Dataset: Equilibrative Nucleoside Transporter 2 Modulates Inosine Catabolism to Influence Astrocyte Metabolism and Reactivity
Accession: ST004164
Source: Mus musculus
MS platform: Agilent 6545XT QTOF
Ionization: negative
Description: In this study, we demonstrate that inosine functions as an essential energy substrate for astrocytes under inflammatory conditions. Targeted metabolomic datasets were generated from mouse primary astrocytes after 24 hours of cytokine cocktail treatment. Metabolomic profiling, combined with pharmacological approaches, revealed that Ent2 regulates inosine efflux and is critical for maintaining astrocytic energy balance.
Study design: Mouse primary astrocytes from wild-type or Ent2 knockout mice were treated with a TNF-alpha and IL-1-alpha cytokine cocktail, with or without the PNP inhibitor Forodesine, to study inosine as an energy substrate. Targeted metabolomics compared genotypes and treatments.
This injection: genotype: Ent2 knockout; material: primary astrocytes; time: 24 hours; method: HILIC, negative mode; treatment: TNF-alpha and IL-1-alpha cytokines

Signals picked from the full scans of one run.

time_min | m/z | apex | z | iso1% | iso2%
4.14 | 173.0 | 3.4e2 | - | - | -
4.16 | 154.9 | 3.2e2 | - | - | -
4.20 | 236.9 | 3.7e2 | - | - | -
4.25 | 173.0 | 3.0e2 | - | - | -
4.26 | 195.1 | 3.8e2 | - | - | -
4.30 | 154.9 | 3.3e2 | - | - | -
4.36 | 159.0 | 3.0e2 | - | - | -
4.38 | 217.0 | 3.6e2 | - | - | -
4.44 | 154.9 | 3.7e2 | - | - | -
4.45 | 220.9 | 3.4e2 | - | - | -
4.45 | 173.0 | 3.2e2 | - | - | -
4.45 | 324.1 | 2.8e2 | - | - | -
4.50 | 443.1 | 2.7e2 | - | - | -
4.52 | 457.0 | 3.8e2 | - | - | -
4.53 | 100.0 | 3.3e2 | - | - | -
4.55 | 407.0 | 2.9e2 | - | - | -
4.64 | 114.0 | 3.3e2 | - | - | -
4.69 | 181.1 | 3.7e2 | - | - | -
4.69 | 110.1 | 3.9e2 | - | - | -
4.74 | 87.0 | 3.1e2 | - | - | -
4.76 | 79.0 | 3.5e2 | - | - | -
4.81 | 61.0 | 3.8e2 | - | - | -
4.87 | 434.1 | 3.6e2 | - | - | -
4.87 | 115.0 | 2.8e2 | - | - | -
4.89 | 78.0 | 2.9e2 | - | - | -
4.93 | 61.0 | 3.7e2 | - | - | -
5.03 | 62.0 | 3.1e2 | - | - | -
5.19 | 440.1 | 3.7e2 | - | - | -
5.23 | 66.0 | 3.0e2 | - | - | -
5.27 | 613.1 | 3.4e2 | - | - | -
5.32 | 78.0 | 3.6e2 | - | - | -
5.35 | 157.0 | 3.0e2 | - | - | -
5.37 | 369.0 | 3.8e2 | - | - | -
5.37 | 136.9 | 3.6e2 | - | - | -
5.44 | 181.0 | 3.8e2 | - | - | -
5.45 | 198.9 | 3.6e2 | - | - | -
5.48 | 398.9 | 2.6e2 | - | - | -
5.51 | 85.0 | 2.9e2 | - | - | -
5.64 | 362.0 | 3.4e2 | - | - | -
5.65 | 336.0 | 3.8e2 | - | - | -
5.65 | 173.0 | 3.7e2 | - | - | -
5.67 | 155.0 | 2.9e2 | - | - | -
5.69 | 193.0 | 3.4e2 | - | - | -
5.75 | 155.0 | 3.5e2 | - | - | -
5.84 | 141.0 | 3.5e2 | - | - | -
5.84 | 234.9 | 3.4e2 | - | - | -
5.86 | 165.0 | 3.2e2 | - | - | -
5.88 | 78.0 | 3.1e2 | - | - | -
5.88 | 259.0 | 3.0e2 | - | - | -
5.91 | 625.9 | 3.5e2 | - | - | -
5.91 | 517.0 | 3.5e2 | - | - | -
5.91 | 217.0 | 2.7e2 | - | - | -
5.93 | 565.9 | 3.0e2 | - | - | -
5.98 | 284.0 | 3.6e2 | - | - | -
5.99 | 194.9 | 3.0e2 | - | - | -
6.01 | 173.0 | 3.6e2 | - | - | -
6.04 | 435.1 | 3.8e2 | - | - | -
6.07 | 66.0 | 2.8e2 | - | - | -
6.09 | 62.0 | 3.9e2 | - | - | -
6.10 | 136.9 | 2.9e2 | - | - | -
6.13 | 234.0 | 3.1e2 | - | - | -
6.16 | 173.0 | 2.9e2 | - | - | -
6.23 | 742.1 | 3.6e2 | - | - | -
6.23 | 671.1 | 2.9e2 | - | - | -
6.24 | 338.0 | 3.7e2 | - | - | -
6.34 | 66.0 | 3.2e2 | - | - | -
6.49 | 559.9 | 2.4e2 | - | - | -
6.52 | 192.0 | 3.1e2 | - | - | -
6.54 | 80.9 | 2.7e2 | - | - | -
6.73 | 159.1 | 3.6e2 | - | - | -
6.88 | 99.9 | 3.5e2 | - | - | -
6.92 | 179.0 | 2.4e2 | - | - | -
6.95 | 156.9 | 3.6e2 | - | - | -
7.00 | 417.1 | 3.1e2 | - | - | -
7.03 | 435.1 | 2.7e2 | - | - | -
7.04 | 99.9 | 2.7e2 | - | - | -
7.04 | 80.9 | 2.7e2 | - | - | -
7.07 | 295.0 | 3.0e2 | - | - | -
7.08 | 179.0 | 2.9e2 | - | - | -
7.15 | 179.0 | 3.2e2 | - | - | -
7.15 | 295.0 | 2.2e2 | - | - | -
7.31 | 80.9 | 2.8e2 | - | - | -
7.31 | 272.9 | 2.8e2 | - | - | -
7.33 | 295.0 | 2.9e2 | - | - | -
7.37 | 272.9 | 3.0e2 | - | - | -
7.37 | 156.9 | 3.0e2 | - | - | -
7.41 | 80.9 | 2.8e2 | - | - | -
7.43 | 199.0 | 3.5e2 | - | - | -
7.48 | 156.9 | 3.7e2 | - | - | -
7.50 | 164.0 | 3.2e2 | - | - | -
7.50 | 199.0 | 2.8e2 | - | - | -
7.51 | 272.9 | 3.8e2 | - | - | -
7.51 | 259.6 | 3.4e2 | - | - | -
7.57 | 295.0 | 3.1e2 | - | - | -
7.57 | 258.9 | 3.2e2 | - | - | -
7.58 | 73.0 | 3.1e2 | - | - | -
7.67 | 179.0 | 3.6e2 | - | - | -
7.67 | 258.9 | 3.5e2 | - | - | -
7.76 | 66.0 | 3.8e2 | - | - | -
7.76 | 73.0 | 2.7e2 | - | - | -
7.80 | 189.0 | 2.9e2 | - | - | -
7.99 | 292.9 | 3.4e2 | - | - | -
8.03 | 257.0 | 3.0e2 | - | - | -
8.03 | 436.1 | 2.5e2 | - | - | -
8.07 | 120.0 | 2.7e2 | - | - | -
8.11 | 179.0 | 3.5e2 | - | - | -
8.12 | 195.9 | 2.8e2 | - | - | -
8.23 | 179.0 | 2.9e2 | - | - | -
8.28 | 477.7 | 3.3e2 | - | - | -
8.28 | 120.0 | 3.1e2 | - | - | -
8.32 | 66.0 | 3.3e2 | - | - | -
8.35 | 120.0 | 2.9e2 | - | - | -
8.37 | 463.1 | 2.9e2 | - | - | -
8.47 | 483.7 | 3.4e2 | - | - | -
8.47 | 336.9 | 3.0e2 | - | - | -
8.48 | 436.1 | 3.7e2 | - | - | -
8.51 | 80.9 | 3.1e2 | - | - | -
8.64 | 179.0 | 3.9e2 | - | - | -
8.71 | 167.0 | 2.9e2 | - | - | -
8.71 | 97.0 | 3.5e2 | - | - | -
8.80 | 167.0 | 3.0e2 | - | - | -
8.81 | 80.9 | 2.7e2 | - | - | -
8.82 | 478.1 | 2.6e2 | - | - | -
8.93 | 120.0 | 3.3e2 | - | - | -
8.99 | 478.1 | 3.4e2 | - | - | -
9.01 | 483.4 | 3.2e2 | - | - | -
9.03 | 120.0 | 3.0e2 | - | - | -
9.05 | 255.2 | 3.1e2 | - | - | -
9.07 | 344.0 | 2.7e2 | - | - | -
9.12 | 97.0 | 3.9e2 | - | - | -
9.12 | 208.0 | 3.2e2 | - | - | -
9.16 | 120.0 | 3.7e2 | - | - | -
9.21 | 120.0 | 3.6e2 | - | - | -
9.23 | 195.9 | 2.4e2 | - | - | -
9.24 | 478.1 | 3.8e2 | - | - | -
9.24 | 233.0 | 2.6e2 | - | - | -
9.27 | 416.1 | 2.8e2 | - | - | -
9.33 | 303.5 | 3.4e2 | - | - | -
9.34 | 120.0 | 3.5e2 | - | - | -
9.39 | 83.0 | 3.2e2 | - | - | -
9.41 | 463.1 | 3.8e2 | - | - | -
9.43 | 120.0 | 3.5e2 | - | - | -
9.51 | 478.1 | 3.6e2 | - | - | -
9.54 | 301.0 | 3.0e2 | - | - | -
9.54 | 260.1 | 2.9e2 | - | - | -
9.55 | 120.0 | 3.6e2 | - | - | -
9.56 | 80.9 | 3.1e2 | - | - | -
9.60 | 83.0 | 3.6e2 | - | - | -
9.61 | 416.1 | 3.1e2 | - | - | -
9.66 | 396.9 | 2.8e2 | - | - | -
9.67 | 469.1 | 2.6e2 | - | - | -
9.68 | 478.1 | 2.9e2 | - | - | -
9.68 | 233.0 | 2.5e2 | - | - | -
9.81 | 179.0 | 3.8e2 | - | - | -
9.81 | 396.9 | 2.6e2 | - | - | -
9.87 | 347.1 | 3.1e2 | - | - | -
9.89 | 80.9 | 3.1e2 | - | - | -
9.90 | 255.2 | 3.7e2 | - | - | -
9.95 | 396.9 | 2.6e2 | - | - | -
9.99 | 260.1 | 3.8e2 | - | - | -
10.00 | 484.1 | 3.9e2 | - | - | -
10.01 | 97.0 | 3.2e2 | - | - | -
10.10 | 233.0 | 3.0e2 | - | - | -
10.12 | 255.2 | 2.8e2 | - | - | -
10.17 | 416.1 | 3.3e2 | - | - | -
10.17 | 396.9 | 3.0e2 | - | - | -
10.21 | 301.0 | 2.7e2 | - | - | -
10.23 | 80.9 | 2.6e2 | - | - | -
10.24 | 295.0 | 3.4e2 | - | - | -
10.25 | 255.2 | 2.8e2 | - | - | -
10.26 | 489.4 | 2.9e2 | - | - | -
10.27 | 167.0 | 2.9e2 | - | - | -
10.28 | 516.6 | 2.8e2 | - | - | -
10.29 | 97.0 | 3.1e2 | - | - | -
10.35 | 255.2 | 2.9e2 | - | - | -
10.40 | 301.0 | 3.3e2 | - | - | -
10.42 | 434.1 | 3.1e2 | - | - | -
10.43 | 179.0 | 3.5e2 | - | - | -
10.45 | 83.0 | 3.7e2 | - | - | -
10.48 | 396.9 | 3.1e2 | - | - | -
10.50 | 347.1 | 3.4e2 | - | - | -
10.50 | 463.4 | 2.8e2 | - | - | -
10.54 | 416.1 | 3.0e2 | - | - | -
10.56 | 489.1 | 2.9e2 | - | - | -
10.65 | 463.4 | 3.4e2 | - | - | -
10.65 | 467.2 | 3.0e2 | - | - | -
10.65 | 260.1 | 3.8e2 | - | - | -
10.68 | 489.7 | 3.6e2 | - | - | -
10.69 | 80.9 | 2.8e2 | - | - | -
10.71 | 434.1 | 2.9e2 | - | - | -
10.72 | 255.2 | 3.6e2 | - | - | -
10.74 | 301.0 | 2.7e2 | - | - | -
10.74 | 608.1 | 2.7e2 | - | - | -
10.77 | 468.7 | 3.4e2 | - | - | -
10.78 | 416.1 | 3.3e2 | - | - | -
10.78 | 373.1 | 2.6e2 | - | - | -
10.81 | 617.1 | 2.9e2 | - | - | -
10.85 | 85.0 | 3.9e2 | - | - | -
10.86 | 281.5 | 2.5e2 | - | - | -
10.89 | 373.1 | 2.6e2 | - | - | -
